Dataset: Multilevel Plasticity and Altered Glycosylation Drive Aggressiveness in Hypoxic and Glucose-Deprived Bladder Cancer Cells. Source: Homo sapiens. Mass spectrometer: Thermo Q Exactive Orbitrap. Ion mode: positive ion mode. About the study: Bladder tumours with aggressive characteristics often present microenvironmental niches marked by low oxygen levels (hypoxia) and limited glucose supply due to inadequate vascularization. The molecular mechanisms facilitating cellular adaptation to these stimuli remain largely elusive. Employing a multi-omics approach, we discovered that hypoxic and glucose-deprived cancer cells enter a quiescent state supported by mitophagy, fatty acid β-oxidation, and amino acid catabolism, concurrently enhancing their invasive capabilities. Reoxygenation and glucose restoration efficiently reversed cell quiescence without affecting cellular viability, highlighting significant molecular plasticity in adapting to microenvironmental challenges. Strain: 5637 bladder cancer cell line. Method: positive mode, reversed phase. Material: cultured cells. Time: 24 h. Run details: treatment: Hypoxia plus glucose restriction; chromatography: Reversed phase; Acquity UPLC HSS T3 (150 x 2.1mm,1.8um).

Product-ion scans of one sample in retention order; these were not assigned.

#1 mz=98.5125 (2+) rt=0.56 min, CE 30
Mass	Abundance
55.055	4
56.943	3
56.966	11
71.941	5
72.938	22
74.998	8
77.501	3
78.000	21
79.055	10
81.071	34
86.506	9
87.005	87
87.506	4
90.948	3
96.010	4
108.959	7
112.967	12
113.964	100
131.974	20

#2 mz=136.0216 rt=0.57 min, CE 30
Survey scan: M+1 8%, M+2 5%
Mass	Abundance
109.011	1
136.022	100

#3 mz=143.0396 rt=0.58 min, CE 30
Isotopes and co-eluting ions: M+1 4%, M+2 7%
Mass	Abundance
55.055	4
60.045	4
60.987	43
78.998	17
83.086	3
84.960	80
97.008	9
102.013	38
120.024	100

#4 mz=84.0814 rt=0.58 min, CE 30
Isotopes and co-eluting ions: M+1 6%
Mass	Abundance
53.003	5
56.966	59
67.055	8
71.953	100
72.029	68

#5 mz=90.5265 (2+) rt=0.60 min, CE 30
Mass	Abundance
56.966	100
58.505	8
65.039	4
67.511	14
71.030	4
72.082	5
72.938	15
73.048	10
76.516	6
79.019	12
88.024	5

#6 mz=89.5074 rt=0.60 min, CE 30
Mass	Abundance
56.966	5
72.045	100
72.082	3
72.938	5
73.048	5
87.005	3

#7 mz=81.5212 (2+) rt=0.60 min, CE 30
Mass	Abundance
53.039	13
53.191	2
56.966	31
58.505	5
59.522	4
60.959	3
63.007	24
64.015	6
65.994	100
71.030	25
79.055	89
88.500	3
121.763	3
125.411	3

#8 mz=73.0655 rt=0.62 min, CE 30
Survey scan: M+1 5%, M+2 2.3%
Mass	Abundance
53.003	4
55.019	3
55.055	19
58.042	2
59.522	2
71.030	2
73.066	100

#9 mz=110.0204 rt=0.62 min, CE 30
Mass	Abundance
67.055	6
68.983	8
72.938	5
74.998	3
77.999	23
87.005	100
96.010	4

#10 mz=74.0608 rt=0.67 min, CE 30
Mass	Abundance
55.055	1
56.051	1
57.034	1
71.030	1
72.045	1
74.061	100

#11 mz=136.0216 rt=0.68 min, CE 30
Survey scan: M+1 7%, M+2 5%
Mass	Abundance
109.011	2
136.022	100

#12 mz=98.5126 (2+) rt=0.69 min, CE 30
Mass	Abundance
55.055	5
56.943	3
56.966	13
57.034	3
65.993	3
71.050	4
71.941	6
72.938	23
74.998	10
78.000	19
79.055	20
81.071	64
86.506	13
87.005	98
87.506	5
90.948	3
96.010	5
108.959	7
112.967	15
113.964	100
114.966	4
131.974	27

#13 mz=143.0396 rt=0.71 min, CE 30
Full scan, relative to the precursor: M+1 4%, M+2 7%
Mass	Abundance
55.055	5
60.045	5
60.987	44
78.998	19
83.086	5
84.960	57
97.008	8
102.014	36
120.024	100

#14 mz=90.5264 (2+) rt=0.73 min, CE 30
Mass	Abundance
50.496	2
56.966	100
58.506	11
62.983	2
65.039	2
65.234	2
67.511	15
70.013	2
71.030	4
72.082	4
72.938	6
73.049	5
76.516	4
79.019	13
87.235	2
123.871	2
146.940	3
148.265	2
165.062	5
177.218	3

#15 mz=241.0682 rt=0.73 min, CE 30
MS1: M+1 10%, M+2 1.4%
Mass	Abundance
85.963	60
165.063	100
165.113	79
236.035	79

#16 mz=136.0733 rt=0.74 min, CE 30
Mass	Abundance
109.011	100

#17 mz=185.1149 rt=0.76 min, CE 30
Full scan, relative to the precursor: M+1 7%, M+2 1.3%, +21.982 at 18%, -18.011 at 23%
Mass	Abundance
54.573	55
77.303	63
81.367	70
92.618	100
141.713	71
156.749	83
165.056	88

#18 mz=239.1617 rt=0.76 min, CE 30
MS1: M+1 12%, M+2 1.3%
Mass	Abundance
57.922	35
75.893	42
81.017	45
90.957	52
91.028	44
111.977	45
165.009	67
165.064	100

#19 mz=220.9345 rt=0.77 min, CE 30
Mass	Abundance
79.505	50
90.977	100
91.246	53
105.603	47
139.766	50
147.774	49
165.061	99
165.119	53
199.656	51
203.704	55
215.502	59

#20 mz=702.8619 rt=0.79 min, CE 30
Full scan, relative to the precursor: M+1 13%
Mass	Abundance
76.015	46
78.068	36
80.949	42
90.978	75
96.923	58
112.896	100
120.003	57
139.140	42
163.844	45
165.066	52
182.817	47
243.210	50
431.954	71
458.027	51
477.972	58
660.244	98

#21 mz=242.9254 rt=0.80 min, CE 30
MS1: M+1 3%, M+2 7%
Mass	Abundance
104.107	100

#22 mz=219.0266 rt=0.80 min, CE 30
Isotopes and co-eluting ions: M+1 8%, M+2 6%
Mass	Abundance
56.065	11
58.890	10
82.946	100
117.014	12
165.061	16

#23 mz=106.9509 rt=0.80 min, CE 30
Mass	Abundance
60.045	100
73.091	4
79.055	55
91.055	9

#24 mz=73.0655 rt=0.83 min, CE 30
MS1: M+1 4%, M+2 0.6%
Mass	Abundance
50.853	1
53.003	9
53.156	1
54.232	1
55.019	3
55.055	15
57.029	1
57.502	1
73.066	100

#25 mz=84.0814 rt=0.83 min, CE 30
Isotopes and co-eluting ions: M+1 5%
Mass	Abundance
55.055	14
56.050	100
67.055	11

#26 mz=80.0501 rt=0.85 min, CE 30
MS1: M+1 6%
Mass	Abundance
63.999	1
80.050	100

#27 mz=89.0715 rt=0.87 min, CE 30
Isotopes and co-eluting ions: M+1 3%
Mass	Abundance
72.045	100
89.072	7

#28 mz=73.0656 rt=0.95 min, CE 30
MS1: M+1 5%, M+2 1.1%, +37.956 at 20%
Mass	Abundance
53.003	7
54.307	1
55.019	2
55.055	25
56.050	2
56.059	2
57.058	3
58.042	2
63.032	1
73.066	100

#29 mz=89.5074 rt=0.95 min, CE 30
Mass	Abundance
56.966	2
71.030	3
72.045	100
72.082	4
73.049	4

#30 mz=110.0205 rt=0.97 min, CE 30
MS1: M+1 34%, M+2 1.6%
Mass	Abundance
67.055	3
72.938	5
74.998	2
77.999	22
87.005	100
96.010	4

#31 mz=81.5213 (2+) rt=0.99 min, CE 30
Mass	Abundance
53.003	3
53.039	9
53.100	3
53.123	3
56.966	31
60.959	7
63.007	31
65.994	100
67.497	3
67.511	5
71.030	17
72.456	4
73.838	4
78.919	3
79.055	75
92.620	4
94.829	4
104.247	4
131.023	3

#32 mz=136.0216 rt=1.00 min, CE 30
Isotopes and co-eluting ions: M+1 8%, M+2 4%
Mass	Abundance
109.011	2
136.022	100

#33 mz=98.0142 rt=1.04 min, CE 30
Mass	Abundance
56.943	2
56.966	14
65.993	3
71.941	6
72.938	22
74.998	11
78.000	22
86.008	4
87.005	100
90.948	3
96.010	3

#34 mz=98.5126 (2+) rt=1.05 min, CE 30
Mass	Abundance
56.966	12
65.993	2
71.941	4
72.938	19
74.998	6
78.000	22
79.055	8
81.071	23
86.506	9
87.005	80
87.506	7
90.948	2
96.010	4
108.959	6
112.967	14
113.964	100
131.975	18

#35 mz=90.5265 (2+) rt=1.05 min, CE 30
Mass	Abundance
56.966	100
58.506	9
65.039	3
67.511	15
70.014	4
71.030	3
72.082	8
72.938	7
73.049	8
76.516	4
79.019	10
88.024	3

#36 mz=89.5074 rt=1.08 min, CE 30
Mass	Abundance
56.966	4
71.030	2
72.045	100
72.082	4
72.938	4
73.049	4
87.005	4

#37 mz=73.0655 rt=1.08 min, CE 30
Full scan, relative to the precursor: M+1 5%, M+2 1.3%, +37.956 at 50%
Mass	Abundance
53.003	10
55.019	3
55.055	14
73.066	100

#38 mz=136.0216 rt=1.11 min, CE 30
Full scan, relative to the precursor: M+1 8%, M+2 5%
Mass	Abundance
109.011	2
136.022	100

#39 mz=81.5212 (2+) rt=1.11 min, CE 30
Mass	Abundance
51.889	3
53.039	20
53.098	3
56.966	41
63.007	40
64.011	4
64.015	3
65.994	94
67.511	6
71.030	27
79.055	100
87.057	4
93.650	4

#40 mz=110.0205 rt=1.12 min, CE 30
Mass	Abundance
56.966	2
67.055	6
68.983	5
72.938	7
74.998	2
77.999	24
78.998	4
87.005	100
96.010	5
97.008	4

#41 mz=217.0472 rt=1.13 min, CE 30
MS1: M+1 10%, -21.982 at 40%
Mass	Abundance
54.567	43
59.591	46
65.369	53
73.066	75
165.084	100

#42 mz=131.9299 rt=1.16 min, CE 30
Mass	Abundance
71.930	11
71.941	3
72.938	100
86.061	4
86.097	3
87.056	2
89.940	18
90.056	48
90.904	18
90.948	6
107.951	4
113.964	34

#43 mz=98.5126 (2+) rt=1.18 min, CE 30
Mass	Abundance
55.055	8
56.943	4
56.966	14
57.034	5
71.050	5
71.941	5
72.938	27
74.998	10
77.501	3
78.000	19
79.055	26
81.071	79
86.506	12
87.005	100
87.506	6
90.949	3
96.010	5
108.959	6
112.967	17
113.964	100
131.974	25

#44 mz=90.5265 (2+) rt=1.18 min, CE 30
Mass	Abundance
56.966	100
58.506	5
65.039	5
67.511	18
70.014	3
71.030	5
71.930	6
72.082	12
72.938	35
73.048	13
79.019	13
88.024	6

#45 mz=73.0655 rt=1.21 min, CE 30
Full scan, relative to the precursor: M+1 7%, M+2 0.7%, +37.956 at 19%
Mass	Abundance
53.003	8
55.019	1
55.055	15
58.042	1
73.066	100

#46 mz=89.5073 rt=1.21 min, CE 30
Mass	Abundance
56.966	3
72.045	100
72.082	4
72.938	3
73.048	5

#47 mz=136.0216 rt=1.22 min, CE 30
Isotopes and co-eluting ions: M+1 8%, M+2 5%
Mass	Abundance
109.011	2
136.022	100

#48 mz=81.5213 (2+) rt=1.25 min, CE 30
Mass	Abundance
53.039	11
55.606	3
56.966	18
59.522	3
60.959	5
63.007	32
64.015	6
65.994	100
71.030	16
79.055	89
84.205	2
85.225	3
140.765	3

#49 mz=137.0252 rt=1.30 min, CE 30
Mass	Abundance
82.041	9
94.040	65
110.035	94
119.035	100
137.025	70

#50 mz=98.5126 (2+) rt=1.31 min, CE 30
Mass	Abundance
55.055	4
56.943	4
56.966	9
57.034	3
65.993	3
71.050	2
71.941	5
72.938	23
74.999	8
78.000	19
79.055	19
81.071	56
86.506	12
87.005	95
87.506	4
90.949	3
96.010	3
108.959	7
112.967	13
113.964	100
114.966	3
131.975	24

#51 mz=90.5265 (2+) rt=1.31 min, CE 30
Mass	Abundance
56.966	100
58.506	8
65.039	5
67.511	20
70.014	6
71.030	4
72.082	9
72.938	20
73.049	8
76.516	6
79.019	12

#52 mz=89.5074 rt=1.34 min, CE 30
Mass	Abundance
56.966	4
72.045	100
72.082	5
72.938	4
73.049	4
87.005	4

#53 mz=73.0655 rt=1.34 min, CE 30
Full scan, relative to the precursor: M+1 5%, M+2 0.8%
Mass	Abundance
50.390	1
50.403	1
53.003	8
54.651	1
55.019	2
55.055	15
58.319	1
66.294	1
73.066	100

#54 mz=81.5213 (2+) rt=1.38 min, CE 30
Mass	Abundance
53.039	18
53.125	3
56.408	3
56.966	38
58.492	3
60.958	3
61.600	3
63.007	32
64.015	5
64.986	4
65.994	100
66.047	3
67.511	4
71.030	29
79.055	91
85.147	4
96.177	3
153.061	3

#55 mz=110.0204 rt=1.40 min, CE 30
Mass	Abundance
67.055	6
68.983	3
72.938	5
74.998	3
78.000	19
87.005	100
96.010	3

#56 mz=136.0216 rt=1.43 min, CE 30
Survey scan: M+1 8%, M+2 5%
Mass	Abundance
109.011	2
136.022	100

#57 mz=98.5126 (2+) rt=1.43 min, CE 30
Mass	Abundance
55.055	5
56.943	3
56.966	9
71.050	2
71.941	5
72.938	22
74.998	8
77.501	3
77.999	20
79.055	13
81.071	39
86.506	8
87.005	87
87.506	6
90.949	2
96.010	2
108.959	7
112.967	15
113.964	100
114.967	3
131.974	19

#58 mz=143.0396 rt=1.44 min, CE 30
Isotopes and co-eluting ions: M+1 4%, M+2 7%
Mass	Abundance
55.055	4
60.045	3
60.987	42
72.938	3
78.998	17
83.086	5
84.960	69
97.008	10
102.014	32
120.024	100

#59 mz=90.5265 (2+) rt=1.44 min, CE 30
Mass	Abundance
56.966	100
58.505	8
65.039	3
67.511	14
70.014	4
71.030	5
72.082	7
72.938	13
73.048	10
76.516	3
79.019	12

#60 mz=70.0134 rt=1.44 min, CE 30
Mass	Abundance
56.966	100
65.482	22

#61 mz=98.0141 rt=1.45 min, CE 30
Mass	Abundance
56.943	4
56.966	10
65.993	2
71.941	6
72.938	26
74.998	11
78.000	21
81.071	4
86.008	3
87.005	100
90.948	3
96.010	3

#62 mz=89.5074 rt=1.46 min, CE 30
Mass	Abundance
56.966	4
72.045	100
72.082	4
72.938	3
73.049	4
87.005	3

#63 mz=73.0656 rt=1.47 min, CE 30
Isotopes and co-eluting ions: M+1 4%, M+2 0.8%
Mass	Abundance
53.003	8
55.019	2
55.055	16
56.177	2
57.035	2
58.199	2
71.224	1
73.066	100
